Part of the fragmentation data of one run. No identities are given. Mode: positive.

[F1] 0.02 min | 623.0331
393.972 20
413.978 14
415.973 12
455.989 19
475.998 21
477.990 42
540.006 100
541.006 14
558.018 36
623.035 97

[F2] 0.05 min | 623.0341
331.953 16
393.971 24
413.979 17
415.972 17
455.984 22
475.992 27
477.988 46
540.006 100
558.017 32
623.031 98

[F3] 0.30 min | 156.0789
95.068 12
110.052 18
110.075 100
111.074 7
112.093 6
147.994 9

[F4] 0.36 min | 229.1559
112.055 14
114.067 10
114.098 8
116.074 9
142.089 63
157.086 8
164.110 10
196.058 13
210.121 7
229.156 100

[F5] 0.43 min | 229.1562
114.061 9
132.052 16
142.091 59
143.092 9
164.112 21
166.059 11
181.133 20
209.136 16
210.125 11
229.158 100

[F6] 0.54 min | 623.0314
351.962 16
393.968 33
413.974 21
415.973 17
455.986 29
475.984 26
477.990 50
540.006 100
558.014 48
623.034 93

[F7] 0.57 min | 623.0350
331.953 16
393.971 25
413.975 18
415.970 18
455.988 22
475.991 28
477.991 45
540.008 99
558.018 33
623.032 100

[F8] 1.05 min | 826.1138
146.062 17
188.070 74
189.077 9
203.042 6
205.097 17
279.019 5
539.995 5
567.120 6
622.033 100
623.035 14

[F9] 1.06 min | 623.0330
331.954 16
393.971 25
415.971 17
455.990 20
475.993 26
477.991 40
540.006 100
541.007 16
558.016 32
623.031 93

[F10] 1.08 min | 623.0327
331.952 16
393.970 31
413.979 17
415.967 17
455.984 22
475.989 27
477.988 47
540.007 100
558.018 34
623.032 82

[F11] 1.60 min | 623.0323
331.953 15
393.970 23
413.978 15
415.974 17
455.985 23
475.993 29
477.986 41
540.005 100
558.016 37
623.030 84

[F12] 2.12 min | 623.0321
331.953 15
393.970 28
413.975 15
415.970 15
455.990 20
475.993 26
477.988 39
540.006 100
558.017 33
623.034 90

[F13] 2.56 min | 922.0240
301.073 100
302.001 5
302.071 13
303.064 11
922.011 27

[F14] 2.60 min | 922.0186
301.072 100
302.076 11

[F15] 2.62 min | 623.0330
393.967 23
413.974 12
415.973 20
455.984 17
475.996 20
477.990 45
540.007 100
541.007 15
558.015 35
623.032 91

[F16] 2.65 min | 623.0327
331.951 14
393.969 24
413.977 15
415.971 13
455.990 19
475.991 20
477.991 39
540.005 100
558.018 34
623.031 87

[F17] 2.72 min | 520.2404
130.068 13
132.085 13
143.049 13
159.093 100
160.085 21
171.087 9
187.089 9
188.103 9
274.123 11
289.114 26

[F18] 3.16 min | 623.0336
393.971 28
413.973 16
415.970 15
455.987 16
475.995 25
477.991 37
540.005 100
541.014 13
558.016 29
623.034 95

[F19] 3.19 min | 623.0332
331.951 15
393.972 24
413.976 13
415.975 14
455.987 23
475.995 23
477.988 39
540.006 100
558.015 32
623.034 82

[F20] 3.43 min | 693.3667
155.082 33
166.053 27
199.186 11
302.147 18
313.122 27
314.123 10
370.141 15
403.209 17
467.194 100
468.200 28

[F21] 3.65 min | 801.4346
201.129 15
229.116 31
246.142 12
328.193 11
344.085 12
344.144 100
345.156 20
443.217 17
444.206 10
457.227 25

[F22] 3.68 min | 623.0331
331.953 18
393.968 29
413.976 17
455.988 28
475.996 27
477.990 50
540.006 100
541.014 12
558.022 33
623.034 92

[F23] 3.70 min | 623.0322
331.951 14
393.971 23
413.979 15
455.986 16
475.996 24
477.989 46
540.004 100
541.010 15
558.015 37
623.031 73

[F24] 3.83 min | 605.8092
155.092 11
189.087 11
213.095 10
217.085 100
247.135 10
269.158 12
316.134 10
435.231 11
463.222 10
481.244 31

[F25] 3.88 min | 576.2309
126.024 13
173.099 7
274.122 7
302.150 17
335.244 15
353.247 100
354.249 23
451.201 14
478.259 13
576.236 10

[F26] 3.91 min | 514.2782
126.024 57
199.149 31
208.063 35
209.132 34
213.163 35
227.144 29
319.243 31
337.251 60
462.269 100
463.271 21

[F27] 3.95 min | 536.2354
126.023 14
148.009 96
336.242 16
337.250 14
393.241 18
411.251 100
412.240 23
500.242 13
518.237 47
536.238 76

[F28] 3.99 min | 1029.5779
337.252 11
462.266 100
463.269 27
464.267 6
480.275 52
481.279 14
498.286 38
499.290 10
516.297 15

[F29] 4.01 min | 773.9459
337.251 15
462.266 100
463.269 31
464.267 9
480.276 43
481.279 13
498.286 27
499.290 9
516.297 11

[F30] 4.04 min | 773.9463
337.252 15
338.254 4
462.266 100
463.270 30
464.267 9
480.277 42
481.280 12
498.287 27
499.290 8
516.299 11

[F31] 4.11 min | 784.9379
337.254 15
462.267 99
463.267 31
464.262 10
480.278 33
498.287 22
520.271 22
538.280 100
539.286 32
540.284 13

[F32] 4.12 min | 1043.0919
462.266 77
463.271 26
480.275 76
498.287 98
499.289 26
516.298 55
538.280 100
539.283 31
1031.590 49
1032.600 31

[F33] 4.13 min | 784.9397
337.252 18
413.270 11
462.266 100
463.269 27
480.278 36
498.287 20
502.259 11
520.267 20
538.281 96
539.285 32

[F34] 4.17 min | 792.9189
319.242 5
337.250 19
462.264 100
463.269 25
464.259 7
480.275 35
481.279 12
498.284 16
500.210 15
538.279 8

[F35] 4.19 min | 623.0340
331.952 13
393.969 24
413.978 14
415.972 18
455.988 23
475.995 27
477.988 42
540.005 100
558.014 35
623.033 95

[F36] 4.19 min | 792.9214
337.253 24
462.266 100
463.270 30
464.254 6
480.276 35
481.273 10
498.290 15
500.215 14
538.274 11
554.241 10

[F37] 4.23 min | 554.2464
500.207 3
518.154 1
518.223 4
519.226 3
536.104 1
536.136 2
536.230 12
537.243 4
538.249 2
554.244 100

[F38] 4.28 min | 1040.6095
462.266 91
463.266 31
480.275 95
498.286 95
499.294 36
516.301 75
538.280 100
539.282 37
1031.594 69
1032.600 39

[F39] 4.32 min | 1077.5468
337.253 15
462.265 100
463.267 23
480.275 37
481.287 11
498.286 26
499.289 7
516.306 13
538.284 8
560.245 8

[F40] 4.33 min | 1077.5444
337.251 16
462.266 100
463.268 28
464.263 14
480.276 42
481.288 15
498.257 8
498.292 18
538.282 12
560.262 13

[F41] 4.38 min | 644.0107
502.243 7
520.236 10
554.057 6
554.173 12
554.245 100
555.244 24
572.238 12
573.249 6
642.285 5
644.016 7

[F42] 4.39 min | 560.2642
126.027 5
229.159 6
337.254 13
464.277 7
524.240 13
554.243 19
555.210 9
555.251 7
558.237 10
560.263 100

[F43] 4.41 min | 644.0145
132.102 8
227.146 6
462.278 5
503.237 5
554.242 100
555.257 21
556.244 12
572.245 6
573.257 7
644.018 19

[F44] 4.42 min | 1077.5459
462.262 100
463.235 19
463.264 22
464.266 19
480.281 32
498.293 29
538.280 27
539.287 14
560.201 17
560.258 55

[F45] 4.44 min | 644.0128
159.109 5
462.268 4
533.245 4
554.178 15
554.247 100
555.257 29
556.248 17
572.249 14
573.258 7
644.008 17

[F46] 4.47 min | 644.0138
148.083 6
337.249 5
463.243 7
502.216 8
554.241 100
555.175 6
555.253 42
556.233 5
572.262 16
644.021 15

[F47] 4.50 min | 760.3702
148.006 9
184.074 12
339.267 10
462.267 17
464.281 100
465.285 32
486.263 33
487.267 14
504.273 17
522.284 27

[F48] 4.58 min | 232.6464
108.015 19
119.089 14
126.025 100
131.086 12
133.103 19
145.106 14
147.119 20
159.119 22
161.136 14
173.135 13

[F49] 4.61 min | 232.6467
107.087 17
108.015 22
126.025 100
133.104 14
145.106 20
147.119 17
159.122 19
161.130 19
173.136 14
201.166 20

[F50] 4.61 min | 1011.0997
462.266 15
464.283 100
465.285 32
480.275 14
482.291 37
483.297 11
498.290 13
500.303 17
522.287 70
523.290 20

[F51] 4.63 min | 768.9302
208.063 5
339.269 7
464.280 100
465.283 31
466.285 10
482.293 7
486.266 6
502.234 8
504.273 5
522.282 13

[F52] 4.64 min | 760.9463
462.266 10
464.282 100
465.285 25
466.285 9
482.291 14
486.259 20
504.274 22
505.281 8
522.284 46
523.288 20

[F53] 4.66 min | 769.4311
464.281 100
465.286 35
466.282 8
482.298 6
486.266 7
502.230 11
504.253 7
504.277 6
522.282 23
523.288 8

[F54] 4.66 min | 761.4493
462.266 9
464.283 100
465.283 30
466.282 11
482.289 13
486.261 19
487.263 6
504.276 21
522.283 47
523.293 15

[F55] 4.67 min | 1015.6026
337.252 8
462.266 48
463.269 13
464.280 100
465.283 31
480.277 22
482.293 17
498.287 12
504.276 9
522.285 20

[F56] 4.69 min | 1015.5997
462.267 58
463.269 17
464.281 100
465.286 28
466.287 9
480.278 21
482.293 15
498.286 13
522.283 16
523.286 10

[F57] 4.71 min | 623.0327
393.970 28
413.974 15
415.973 16
455.988 22
475.994 27
477.989 40
540.006 100
541.009 12
558.017 37
623.033 88

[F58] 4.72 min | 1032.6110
399.324 13
417.335 18
418.339 5
464.281 100
465.285 31
466.281 9
482.292 21
483.297 7
497.295 4
500.303 9

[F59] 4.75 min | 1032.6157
399.324 12
417.335 15
418.337 6
464.282 100
465.285 31
466.283 10
482.294 22
483.296 7
500.301 7

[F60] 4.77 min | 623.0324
393.970 20
413.979 14
415.973 15
455.987 19
475.993 23
477.987 42
540.006 100
541.008 13
558.016 33
623.031 96

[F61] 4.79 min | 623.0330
331.952 13
393.970 24
413.978 16
415.971 14
455.987 23
475.994 23
477.989 42
540.005 100
558.019 37
623.032 94

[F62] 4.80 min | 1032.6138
399.319 8
417.332 7
464.281 100
465.286 29
466.285 9
482.290 18
483.293 5
497.292 5
500.297 6

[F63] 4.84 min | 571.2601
457.340 2
458.331 3
473.300 6
475.337 12
476.347 4
491.316 3
535.229 4
553.250 18
554.258 8
571.261 100

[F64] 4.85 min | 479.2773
126.024 55
145.103 71
159.121 59
177.125 64
199.147 65
208.066 67
217.159 57
335.237 59
353.250 85
399.325 100

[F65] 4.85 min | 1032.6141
399.326 5
417.331 10
463.281 7
464.282 100
465.285 31
466.282 8
475.336 6
480.269 5
482.293 18
483.296 7

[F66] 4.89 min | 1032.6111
399.314 9
417.337 10
462.267 22
464.282 100
465.279 26
466.284 13
480.274 15
482.281 25
497.283 9
498.294 11

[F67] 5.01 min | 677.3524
483.301 28
484.308 7
501.315 100
502.316 27
503.295 4
583.263 5
630.279 4
677.354 10

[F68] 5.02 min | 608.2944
155.032 5
159.117 7
493.012 5
547.248 11
554.259 13
571.260 7
572.265 7
590.263 9
592.282 7
608.291 100

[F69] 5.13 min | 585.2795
104.112 16
184.075 98
531.255 9
549.258 9
566.325 8
567.221 11
567.277 9
567.319 9
568.264 9
585.283 100

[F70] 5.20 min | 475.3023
148.006 2
197.133 2
199.154 2
211.145 2
335.257 2
387.256 4
397.308 2
473.233 4
473.283 12
475.302 100

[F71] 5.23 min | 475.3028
107.085 9
127.036 6
184.076 13
197.144 6
212.131 6
213.141 7
317.223 6
353.260 9
473.283 40
475.303 100

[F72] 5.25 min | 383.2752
97.072 3
107.066 3
131.080 4
147.121 4
159.122 7
173.129 3
185.132 4
227.181 2
273.216 3
383.277 100

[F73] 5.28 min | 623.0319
331.956 11
393.965 17
413.979 13
415.970 15
455.986 22
475.992 17
477.988 33
540.005 100
558.016 29
623.030 71

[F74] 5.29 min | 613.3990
215.177 15
253.195 16
271.206 22
281.226 16
365.315 79
366.315 12
383.330 100
384.335 27
401.334 15
540.269 35

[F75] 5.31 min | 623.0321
331.956 14
393.970 23
413.974 17
415.977 18
455.990 22
475.993 24
477.988 40
540.007 100
558.018 33
623.030 88

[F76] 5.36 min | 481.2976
145.105 51
147.119 52
159.119 61
161.135 68
184.074 57
199.150 42
213.163 53
365.319 57
383.328 73
463.284 100

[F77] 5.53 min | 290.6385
104.104 14
125.006 12
149.014 11
181.029 9
184.074 100
190.963 20
216.980 23
228.978 21
240.101 17
246.986 10

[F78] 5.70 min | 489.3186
111.120 8
121.071 6
130.058 10
184.039 7
184.079 19
282.168 7
313.727 7
367.283 6
370.990 6
489.313 100

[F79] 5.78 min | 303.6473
104.110 27
125.002 10
149.012 9
167.024 8
184.075 100
190.965 12
216.978 21
228.979 17
240.099 19
246.990 9

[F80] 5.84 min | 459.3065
99.048 22
161.130 4
183.120 4
184.082 4
254.244 4
266.049 5
427.284 4
457.209 7
457.293 53
459.306 100

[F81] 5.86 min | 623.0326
331.956 16
393.976 23
413.975 13
415.974 15
455.984 15
475.995 24
477.990 45
540.001 100
558.018 35
623.032 83

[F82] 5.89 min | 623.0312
351.958 10
393.970 19
413.980 13
415.974 18
455.989 13
475.997 19
477.989 33
540.006 100
558.011 22
623.030 75

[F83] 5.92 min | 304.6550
104.111 33
125.003 22
167.024 18
172.960 9
184.076 100
216.982 22
224.105 12
228.979 13
240.094 8
296.050 11

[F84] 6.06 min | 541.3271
104.110 38
146.984 9
184.074 15
339.287 11
475.215 5
485.262 100
486.265 9
504.351 8

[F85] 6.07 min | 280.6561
104.111 28
149.015 20
184.075 100
190.966 15
216.977 51
228.942 10
228.972 21
246.991 11
254.989 9
258.034 16

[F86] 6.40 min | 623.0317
393.968 16
413.982 14
415.975 13
455.988 14
475.996 25
477.993 35
540.007 100
541.006 14
558.014 30
623.033 87

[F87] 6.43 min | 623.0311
331.949 15
393.969 29
413.974 21
415.972 19
455.992 18
475.997 31
477.990 48
540.006 99
558.017 32
623.030 100

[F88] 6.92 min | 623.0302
331.954 15
393.969 20
413.976 23
415.972 12
455.990 16
475.993 25
477.991 35
540.007 100
558.018 27
623.032 71

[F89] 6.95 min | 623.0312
393.969 30
413.975 21
415.977 13
455.986 25
475.995 32
477.988 38
540.005 100
541.012 14
558.014 35
623.033 96

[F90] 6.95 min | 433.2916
182.951 8
184.074 17
357.204 8
383.258 14
385.289 5
401.261 16
407.264 6
415.277 49
416.277 12
433.288 100

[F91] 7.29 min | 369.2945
107.080 30
135.119 46
147.122 50
160.101 31
161.134 49
173.133 51
184.072 100
264.270 40

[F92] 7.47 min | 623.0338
289.944 9
393.973 21
413.975 16
415.968 16
455.988 24
475.997 34
477.985 37
540.005 100
558.014 44
623.031 96

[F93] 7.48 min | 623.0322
331.954 20
393.967 17
413.979 21
415.973 19
455.982 20
475.988 31
477.984 57
540.005 100
558.018 38
623.032 100

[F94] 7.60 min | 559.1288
133.081 4
223.072 5
225.067 7
226.043 7
227.031 4
228.039 4
285.015 4
286.997 5
357.063 4
559.129 100

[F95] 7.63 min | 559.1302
184.078 8
225.048 12
225.073 6
226.048 8
287.014 7
302.060 8
319.194 5
343.193 5
357.060 7
559.124 100

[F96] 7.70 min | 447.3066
184.075 8
383.263 4
384.254 3
385.276 6
415.217 3
415.277 35
416.282 9
417.271 3
417.299 9
447.305 100

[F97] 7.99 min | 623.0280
331.953 14
393.968 18
413.980 16
455.992 19
475.990 17
477.989 39
540.005 100
541.006 15
558.023 37
623.031 74

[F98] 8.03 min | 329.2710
97.069 6
104.116 4
125.003 7
184.073 100
185.083 8
228.228 5
236.239 9
264.269 65
265.274 19
327.083 11

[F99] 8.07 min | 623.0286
393.968 28
413.978 23
415.969 23
455.984 36
475.997 20
477.988 41
540.006 100
540.998 18
558.021 43
623.032 95

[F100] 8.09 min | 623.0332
393.970 29
413.980 13
415.969 21
455.984 26
475.988 23
477.988 41
540.002 85
541.010 18
558.016 38
623.033 100

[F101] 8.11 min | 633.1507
117.082 4
184.080 3
201.028 4
223.063 4
225.045 4
227.045 4
287.002 5
301.055 4
356.055 4
633.150 100

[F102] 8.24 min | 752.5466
146.981 10
184.042 13
184.074 100
185.074 8
186.075 9
294.319 8
361.272 13
392.288 9
413.272 7
570.528 6

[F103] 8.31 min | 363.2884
95.091 11
109.103 9
121.108 9
123.084 25
137.104 10
179.145 100
193.163 11
307.223 17
331.259 12
363.293 18

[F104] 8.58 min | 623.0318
331.951 25
393.974 27
413.967 15
455.983 16
475.990 34
477.991 33
540.005 100
541.010 16
558.020 36
623.031 70

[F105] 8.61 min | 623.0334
331.951 19
393.977 24
413.977 17
455.978 24
475.987 22
477.993 39
540.001 100
540.993 14
558.006 31
623.031 90

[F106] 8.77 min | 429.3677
149.096 10
163.115 25
165.092 100
166.097 12
175.113 17
177.093 24
191.109 22
205.126 26
219.142 23
429.370 19

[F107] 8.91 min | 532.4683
135.004 5
184.841 3
226.964 6
281.869 3
302.789 3
323.235 3
381.325 3
530.410 3
532.467 100

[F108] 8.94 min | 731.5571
119.094 5
155.148 5
184.078 48
327.224 5
363.216 100
364.162 7
364.214 11
365.214 6
477.297 5
731.560 46

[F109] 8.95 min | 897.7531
184.023 8
184.075 100
185.077 14
283.003 10
305.998 10
319.217 12
321.246 16
615.474 14
895.732 12
897.743 36

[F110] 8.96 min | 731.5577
184.077 41
355.188 5
363.210 100
364.208 15
365.230 9
371.271 6
701.474 6

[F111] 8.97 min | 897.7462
146.985 6
177.018 5
184.074 100
185.078 7
283.012 9
305.983 5
353.797 5
895.676 9
895.731 12
897.753 28

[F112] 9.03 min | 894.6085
146.988 4
184.076 100
185.077 9
283.025 10

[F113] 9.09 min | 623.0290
291.944 16
329.962 15
393.966 35
415.965 21
455.984 26
475.995 40
477.987 48
540.000 100
558.015 39
623.029 96

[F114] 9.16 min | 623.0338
331.954 16
393.975 27
413.973 17
415.972 20
455.954 16
455.987 21
475.992 26
477.991 46
540.000 100
558.019 42

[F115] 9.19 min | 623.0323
245.936 11
352.940 13
393.956 20
413.973 18
455.986 19
475.990 23
477.988 43
540.006 86
558.028 27
623.032 100

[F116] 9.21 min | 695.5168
104.089 3
184.890 3
222.110 3
226.959 3
439.281 2
461.292 4
462.291 4
693.505 5
693.562 4
695.516 100

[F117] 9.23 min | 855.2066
146.984 2
169.048 2
184.072 5
223.062 2
226.054 2
303.024 2
355.073 2
356.078 3
359.037 2
855.210 100

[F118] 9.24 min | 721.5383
110.135 4
134.998 4
142.941 6
158.980 4
184.037 6
184.073 12
354.847 4
488.200 4
721.530 100

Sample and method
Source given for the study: animalia
Mass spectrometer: maXis
Preparation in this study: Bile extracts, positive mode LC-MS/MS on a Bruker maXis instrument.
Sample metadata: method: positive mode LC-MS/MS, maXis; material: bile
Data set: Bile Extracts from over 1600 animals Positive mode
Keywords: Bile Acids, Animals, Bile Salts
